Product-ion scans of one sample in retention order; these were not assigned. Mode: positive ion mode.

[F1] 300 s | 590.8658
# m/z	Int.
102.0666	26
117.0913	5
124.0804	15
129.1036	5
131.0687	8
133.0854	100
134.0896	8
144.0759	23
146.0925	14
155.0982	15
166.0891	16
177.1114	59
178.1141	5
188.1022	12
221.1373	13
265.1658	8
567.2955	5
569.3125	5

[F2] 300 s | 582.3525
# m/z	Int.
89.0587	4
102.0668	37
111.0722	5
117.0904	7
120.0790	5
124.0807	31
129.1014	8
131.0694	5
133.0855	100
134.0880	11
146.0938	10
155.0986	14
168.1075	10
177.1113	35
221.1381	7
223.1497	5
265.1642	5

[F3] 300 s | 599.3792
# m/z	Int.
102.0677	8
122.0644	5
124.0802	6
131.0690	4
133.0856	100
144.0760	27
146.0930	6
155.0972	7
166.0899	23
177.1107	49
178.1157	7
188.1019	9
199.1287	6
210.1151	6
221.1373	21
265.1627	11
463.2535	5

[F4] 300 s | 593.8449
# m/z	Int.
102.0667	24
117.0886	9
124.0786	9
129.1019	15
131.0703	9
133.0859	100
134.0877	16
144.0771	44
155.0989	18
166.0900	31
175.0955	8
177.1117	81
178.1151	13
188.1008	13
199.0927	9
219.1266	10
221.1387	23
391.2012	10

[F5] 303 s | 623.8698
# m/z	Int.
133.0856	9
144.0767	5
177.1118	6
477.9888	4
540.0051	12
622.0292	100

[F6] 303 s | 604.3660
# m/z	Int.
102.0673	40
111.0726	5
113.0607	4
124.0803	37
131.0713	5
133.0856	100
134.0898	5
146.0934	24
155.0984	20
159.1015	5
177.1114	51
178.1138	6
199.1248	6
221.1353	7

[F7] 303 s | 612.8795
# m/z	Int.
102.0673	15
124.0802	18
131.0696	6
133.0853	100
134.0894	6
144.0766	15
146.0944	6
155.0983	15
166.0903	13
168.1060	6
175.0962	8
177.1114	57
178.1149	6
188.1017	7
199.1236	7
221.1376	16
265.1637	7
309.1884	6

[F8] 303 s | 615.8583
# m/z	Int.
102.0667	16
124.0796	13
131.0687	10
133.0852	100
134.0884	7
144.0766	48
146.0936	5
155.0985	17
166.0885	28
168.1072	6
175.0966	7
177.1110	63
178.1134	7
188.1002	6
199.1214	7
210.1139	5
221.1372	20
265.1616	7

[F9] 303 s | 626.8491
# m/z	Int.
120.0820	4
129.1045	3
133.0858	20
144.0765	15
166.0890	9
177.1103	19
178.1169	5
188.1014	5
210.1155	5
221.1378	4
331.1711	4
481.2648	3
623.0311	7
623.8400	4
624.0338	24
624.3398	3
625.0339	3
626.8479	100

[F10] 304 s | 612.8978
# m/z	Int.
102.0704	49
120.0836	20
121.0880	13
129.1048	26
131.0714	18
133.0896	100
144.0817	39
159.0807	20
166.0961	18
169.1381	18
170.0622	13
175.0979	17
177.1169	85
221.1424	22
265.1777	16
401.1975	17
471.2514	13
611.3435	18

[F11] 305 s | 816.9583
# m/z	Int.
187.1157	16
201.1295	65
226.1241	11
228.1410	10
229.1249	100
230.0836	11
301.1604	12
328.1944	15
329.1548	27
428.2220	13
429.2238	10
435.2833	20
457.2194	13
557.2803	10
621.3892	20
736.4193	11
737.4242	13
816.9663	12

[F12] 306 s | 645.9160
# m/z	Int.
102.0720	9
117.0950	5
124.0858	10
131.0762	9
133.0922	100
134.0956	6
144.0836	63
155.1069	6
166.0982	41
175.1046	7
177.1207	84
178.1228	7
188.1129	22
210.1258	9
221.1489	23
232.1406	8
265.1768	8
287.1610	6

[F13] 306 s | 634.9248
# m/z	Int.
102.0722	21
117.0975	6
124.0863	23
131.0770	5
133.0927	100
134.0945	4
144.0827	18
146.1005	15
155.1048	13
166.0988	14
175.1052	8
177.1211	61
178.1241	6
188.1106	6
199.1346	10
221.1485	20

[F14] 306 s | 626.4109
# m/z	Int.
102.0722	46
113.0637	5
124.0859	29
131.0768	9
133.0919	95
134.0964	4
146.1004	24
155.1064	24
168.1152	13
175.1023	8
177.1209	57
221.1510	8
541.0363	8
542.0340	4
559.0454	6
622.0638	6
623.0624	100
624.0638	37

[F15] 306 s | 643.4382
# m/z	Int.
102.0720	25
124.0869	16
129.1089	11
131.0782	7
133.0923	100
134.0953	10
144.0843	45
155.1067	12
166.0977	41
175.1052	9
177.1206	83
178.1256	6
188.1109	20
199.1357	11
210.1261	9
221.1490	29
265.1777	9
525.3168	6

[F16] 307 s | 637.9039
# m/z	Int.
89.0647	12
102.0728	18
110.0757	9
120.0851	7
124.0858	11
129.1089	8
131.0793	9
133.0923	100
134.0943	11
144.0837	37
146.1019	8
155.1069	13
166.0973	27
177.1207	54
178.1243	12
188.1111	20
199.1357	7
221.1482	17

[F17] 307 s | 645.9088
# m/z	Int.
102.0709	32
111.0781	6
124.0854	25
129.1074	11
131.0752	8
133.0915	100
134.0935	12
144.0812	8
146.0988	23
155.1045	32
166.0948	10
168.1127	7
175.1042	10
177.1181	49
178.1237	6
199.1303	10
221.1461	14
644.0313	10

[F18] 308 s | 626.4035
# m/z	Int.
133.0904	6
393.9855	5
478.0123	5
479.0057	4
541.0257	11
623.0571	100
624.0574	47

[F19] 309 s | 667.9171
# m/z	Int.
102.0709	8
124.0835	9
131.0742	8
133.0896	100
134.0933	9
144.0804	67
155.1035	14
166.0941	34
177.1169	79
178.1193	8
188.1085	22
199.1302	6
210.1223	15
221.1448	27
232.1342	9
254.1476	7
265.1750	7
622.0471	11

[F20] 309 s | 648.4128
# m/z	Int.
102.0700	42
111.0754	6
124.0838	27
125.0884	5
129.1040	8
133.0898	100
134.0919	9
146.0966	13
155.1023	11
168.1100	5
175.1002	8
177.1180	34
199.1322	7
213.0961	4
221.1444	14
226.1636	7
256.1783	5
265.1671	5

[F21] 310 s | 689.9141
# m/z	Int.
102.0684	6
124.0815	7
131.0714	7
133.0868	100
134.0908	7
144.0775	61
146.0938	6
155.0996	9
166.0905	59
175.0980	8
177.1131	75
178.1161	7
188.1040	28
199.1257	6
210.1169	17
221.1401	27
309.1916	6
657.3701	6

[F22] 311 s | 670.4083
# m/z	Int.
102.0680	30
117.0918	6
124.0815	25
133.0870	100
134.0914	5
146.0949	25
155.0998	24
168.1083	4
175.0982	6
177.1134	56
199.1258	10
221.1387	13
265.1666	4

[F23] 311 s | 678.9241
# m/z	Int.
102.0683	16
124.0815	14
131.0721	5
133.0868	100
134.0902	5
144.0775	24
146.0957	10
155.0998	16
166.0907	13
175.0970	10
177.1132	61
178.1165	7
188.1037	8
199.1261	8
221.1400	20
265.1671	5

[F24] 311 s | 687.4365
# m/z	Int.
102.0686	6
124.0814	14
131.0708	7
133.0868	100
134.0906	10
144.0779	46
155.1002	10
166.0911	31
175.0958	7
177.1132	74
178.1161	7
188.1040	19
199.1259	7
210.1183	8
221.1393	28
232.1305	9
265.1664	8
309.1914	6

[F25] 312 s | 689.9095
# m/z	Int.
102.0664	10
124.0810	7
133.0853	100
134.0878	11
144.0764	64
146.0934	7
155.0978	9
166.0889	44
167.0911	6
177.1117	80
178.1130	8
188.1029	23
199.1218	6
210.1156	15
221.1382	27
232.1308	7
287.1482	6
479.2489	6

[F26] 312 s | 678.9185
# m/z	Int.
102.0671	13
117.0926	8
120.0781	11
124.0817	19
133.0858	100
144.0768	16
146.0932	10
155.0992	15
166.0904	17
175.0954	15
177.1115	60
188.1026	11
199.1033	7
199.1222	8
221.1381	22
265.1655	8
309.1879	9
463.2600	7

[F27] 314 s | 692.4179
# m/z	Int.
102.0675	26
124.0800	23
129.1014	4
131.0684	5
133.0854	100
134.0880	5
146.0926	26
155.0982	25
168.1052	4
175.0960	8
177.1117	42
199.1250	5
221.1366	11

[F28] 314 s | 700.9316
# m/z	Int.
102.0671	15
117.0913	6
124.0802	16
131.0692	7
133.0856	100
134.0888	6
144.0760	23
146.0926	6
155.0985	14
166.0893	21
168.1054	5
175.0961	8
177.1117	68
178.1157	9
188.1020	12
199.1249	10
221.1375	22
265.1650	6

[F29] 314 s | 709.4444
# m/z	Int.
102.0666	9
124.0802	11
129.1013	5
131.0685	10
133.0855	100
134.0885	8
144.0768	46
146.0932	8
155.0979	18
166.0889	41
175.0959	5
177.1117	70
178.1149	6
188.1039	17
210.1153	15
221.1379	22
232.1270	5
265.1634	6

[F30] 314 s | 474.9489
# m/z	Int.
102.0672	22
124.0792	15
131.0594	12
133.0854	100
139.0495	17
144.0763	41
146.0936	14
152.0595	17
161.0640	10
166.0895	12
174.0726	23
177.1121	64
188.1024	13
196.0842	14
221.1387	23
233.0698	13
391.1922	11
393.2072	11

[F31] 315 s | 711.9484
# m/z	Int.
102.0687	14
120.0847	13
129.1067	36
133.0899	100
134.0933	14
136.0789	15
144.0813	52
166.0958	37
177.1181	81
186.1308	12
187.1510	18
188.1087	23
200.1447	11
210.1262	14
215.1465	14
221.1459	24
240.1435	14
260.1146	21

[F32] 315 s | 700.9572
# m/z	Int.
102.0699	20
110.0754	13
117.0958	12
129.1072	60
133.0908	100
134.0920	16
136.0830	17
144.0820	22
146.0984	15
155.1050	18
166.0950	17
177.1174	87
187.1541	13
215.1481	13
219.1292	15
221.1459	27
260.1158	16
309.1980	15

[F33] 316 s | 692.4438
# m/z	Int.
101.0750	18
102.0718	22
110.0739	37
120.0868	33
124.0857	52
129.1079	16
133.0893	100
146.0998	15
155.1021	22
166.0930	16
168.1093	14
173.1336	19
177.1179	41
198.1293	13
213.0937	15
409.2249	17
540.0201	19
602.0414	45

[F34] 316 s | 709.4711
# m/z	Int.
104.0556	18
110.0747	42
120.0846	38
129.1063	31
133.0911	100
136.0787	22
144.0816	25
166.0959	51
175.1285	18
177.1170	56
178.1199	20
187.1477	19
201.1307	36
221.1455	23
226.1301	19
260.1140	18
261.1689	19
537.3611	17

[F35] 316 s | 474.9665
# m/z	Int.
102.0714	30
111.0751	8
124.0850	19
131.0759	4
133.0907	100
134.0943	5
146.0989	12
155.1059	7
177.1180	35
221.1479	5

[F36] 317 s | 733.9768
# m/z	Int.
102.0720	10
120.0874	10
129.1095	16
133.0931	100
136.0830	19
144.0848	48
155.1072	11
166.0985	47
172.1241	11
175.1061	9
177.1216	77
178.1244	8
188.1130	26
210.1273	12
217.1500	16
221.1506	23
232.1407	11
265.1803	10

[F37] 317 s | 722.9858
# m/z	Int.
102.0724	12
117.0972	7
124.0877	15
129.1093	7
131.0773	7
133.0934	100
134.0962	9
144.0842	21
146.1011	11
155.1077	14
166.0984	15
175.1044	10
177.1213	66
178.1247	5
188.1128	9
199.1368	7
221.1503	20
265.1809	10

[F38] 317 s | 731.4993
# m/z	Int.
102.0733	11
120.0881	22
124.0888	9
129.1097	28
133.0929	100
136.0827	26
144.0841	27
155.1055	11
166.0968	37
172.1250	12
175.1053	11
177.1213	56
188.1124	12
210.1272	9
212.1141	10
217.1480	18
221.1497	26
223.1187	10

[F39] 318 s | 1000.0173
# m/z	Int.
120.0859	13
129.1076	30
136.0814	20
159.0830	7
166.0931	23
172.1226	27
212.1116	9
215.1481	6
217.1464	100
218.1486	10
223.1168	22
230.1236	7
245.1423	20
297.2046	9
324.1692	14
325.2005	8
612.3245	6
740.4233	9

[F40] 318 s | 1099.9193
# m/z	Int.
120.0854	10
129.1075	20
136.0810	17
159.0832	9
166.0925	22
172.1224	25
212.1120	10
217.1460	100
218.1482	12
219.1417	6
223.1170	24
230.1232	6
245.1413	25
297.2040	9
324.1690	24
325.1982	8
612.3243	7
740.4218	10

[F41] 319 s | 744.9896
# m/z	Int.
102.0711	12
117.0962	6
124.0853	14
129.1076	6
131.0753	9
133.0914	100
134.0958	6
144.0828	18
146.0988	8
155.1047	19
166.0956	21
175.1040	9
177.1190	79
178.1218	7
188.1105	7
199.1333	10
221.1466	26
265.1752	9

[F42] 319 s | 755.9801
# m/z	Int.
102.0729	11
124.0856	10
131.0756	12
133.0914	100
134.0955	14
144.0825	60
146.0981	8
155.1048	15
166.0964	41
175.1037	8
177.1188	88
188.1107	34
199.1336	9
210.1250	25
221.1475	28
232.1386	14
254.1547	8
309.2021	9

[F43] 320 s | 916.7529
# m/z	Int.
120.0844	12
129.1062	43
136.0796	30
166.0912	26
169.1021	8
172.1202	34
212.1093	13
217.1436	100
218.1458	10
223.1140	20
227.1097	10
230.1202	10
245.1388	17
297.2009	10
324.1644	10
325.1958	8
618.3353	9
740.4132	9

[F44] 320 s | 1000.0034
# m/z	Int.
120.0842	12
129.1061	24
136.0792	19
159.0811	8
166.0908	22
172.1200	30
200.1437	7
212.1090	9
217.1435	100
218.1463	13
223.1136	18
227.1090	9
245.1389	21
297.2008	11
324.1640	15
325.1960	7
618.3335	6
740.4141	9

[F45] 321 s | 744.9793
# m/z	Int.
110.0735	31
120.0844	38
124.0865	19
129.1058	77
131.0733	20
133.0895	100
134.0953	21
136.0802	59
144.0808	22
146.0681	20
155.1007	38
166.0909	66
173.1363	20
177.1169	63
200.1471	18
217.1418	37
226.1244	23
372.1992	19

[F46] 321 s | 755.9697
# m/z	Int.
102.0703	35
117.0945	7
120.0835	10
124.0840	16
129.1040	6
131.0749	7
133.0895	100
136.0810	9
144.0822	10
146.0979	16
155.1032	16
166.0928	9
175.1024	6
177.1175	54
188.1073	9
199.1312	12
221.1455	11
243.1538	7

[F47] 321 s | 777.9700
# m/z	Int.
117.0921	6
124.0823	8
129.1035	9
133.0874	100
134.0900	13
144.0782	57
155.1013	9
166.0912	37
175.0969	11
177.1135	73
178.1177	7
188.1051	29
199.1256	7
210.1192	10
221.1409	19
232.1309	14
260.1063	8
303.1032	8

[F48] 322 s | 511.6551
# m/z	Int.
102.0680	50
115.0757	6
124.0819	37
133.0871	100
134.0902	8
144.0784	16
146.0950	19
155.0997	13
166.0905	9
168.1071	7
177.1130	69
178.1162	6
221.1413	7
243.1201	6
349.1870	8
393.2118	10
437.2380	11
481.2668	9

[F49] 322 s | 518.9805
# m/z	Int.
102.0678	18
124.0819	19
133.0864	100
144.0783	42
146.0938	9
152.0600	16
155.1001	11
166.0898	21
174.0730	12
175.0973	9
177.1137	67
178.1155	14
188.1051	10
196.0864	10
221.1393	15
349.1868	10
437.2409	8
481.2628	9

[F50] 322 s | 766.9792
# m/z	Int.
102.0681	18
110.0722	22
120.0824	76
124.0817	19
129.0663	13
129.1034	47
133.0874	100
134.0914	17
136.0775	42
144.0768	21
155.1005	22
166.0902	43
177.1139	90
181.0606	12
221.1401	29
243.1502	14
258.1109	14
276.1689	12

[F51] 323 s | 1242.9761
# m/z	Int.
104.0539	21
129.1034	15
136.0771	10
238.1212	11
256.1313	15
292.0808	28
305.1011	32
339.1693	10
357.1795	12
408.1108	28
431.1448	31
465.1330	100
466.1361	23
467.1297	14
467.2277	12
485.2392	26
536.1705	46
537.1727	12

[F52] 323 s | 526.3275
# m/z	Int.
102.0683	35
117.0919	5
124.0816	28
131.0707	5
133.0868	100
134.0907	10
144.0776	14
146.0947	16
155.0998	14
166.0905	8
168.1087	6
177.1133	61
178.1172	5
221.1399	9
349.1858	6
393.2122	7
437.2367	7
481.2649	6

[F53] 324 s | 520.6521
# m/z	Int.
102.0682	44
111.0745	7
117.0924	9
124.0816	36
131.0727	7
133.0869	100
134.0899	9
146.0931	19
155.0997	17
175.1009	5
177.1133	43
178.1158	5

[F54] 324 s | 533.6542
# m/z	Int.
102.0680	19
124.0817	16
133.0871	100
134.0908	9
137.0651	10
139.0545	12
144.0772	44
146.0944	13
152.0599	11
155.1015	12
166.0906	29
174.0736	12
175.0978	10
177.1132	69
188.1046	12
196.0875	14
221.1402	22
393.2112	9

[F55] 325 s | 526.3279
# m/z	Int.
102.0676	36
124.0814	37
131.0703	9
133.0860	100
134.0878	8
144.0770	21
146.0947	30
155.1005	16
166.0899	22
168.1062	10
177.1130	62
178.1165	11
221.1387	11
243.1266	9
349.1861	9
393.2116	9
481.2602	9
507.2783	9

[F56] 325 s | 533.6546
# m/z	Int.
102.0683	37
117.0913	5
124.0806	39
131.0704	6
133.0864	100
144.0768	5
146.0940	22
155.0999	17
159.1011	4
175.0967	7
177.1132	50
178.1174	5
221.1395	5

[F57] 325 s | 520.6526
# m/z	Int.
102.0682	38
112.0896	8
124.0811	28
131.0739	11
133.0865	100
134.0893	10
146.0945	16
151.0578	7
152.0552	11
155.0987	8
177.1134	15
190.1266	8
221.1386	11
224.9935	8
242.0559	9
393.4317	8
403.4062	8
456.1699	9

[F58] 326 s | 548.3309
# m/z	Int.
102.0677	24
124.0803	15
131.0675	8
133.0866	100
144.0777	46
146.0946	15
155.0994	12
166.0909	27
175.0961	8
177.1137	58
188.1043	21
196.0857	9
210.1171	8
221.1396	20
232.1287	8
265.1671	10
437.2369	10
481.2672	9

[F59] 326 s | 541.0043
# m/z	Int.
102.0684	42
124.0812	30
131.0693	8
133.0867	100
134.0907	9
144.0770	24
146.0949	23
155.0996	16
166.0904	11
168.1071	9
177.1124	77
178.1164	6
221.1381	13
349.1848	6
393.2120	10
437.2394	10
481.2633	8
525.2935	9

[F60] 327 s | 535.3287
# m/z	Int.
102.0680	58
111.0710	9
117.0922	8
124.0815	25
131.0719	7
132.0753	5
133.0867	100
134.0879	7
135.0911	5
146.0947	24
155.1004	22
175.0990	6
177.1131	42
178.1177	6
221.1385	7

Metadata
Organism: Homo sapiens
Instrument: maXis
Sample: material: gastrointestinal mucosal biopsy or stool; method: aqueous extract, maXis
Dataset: Human dataset
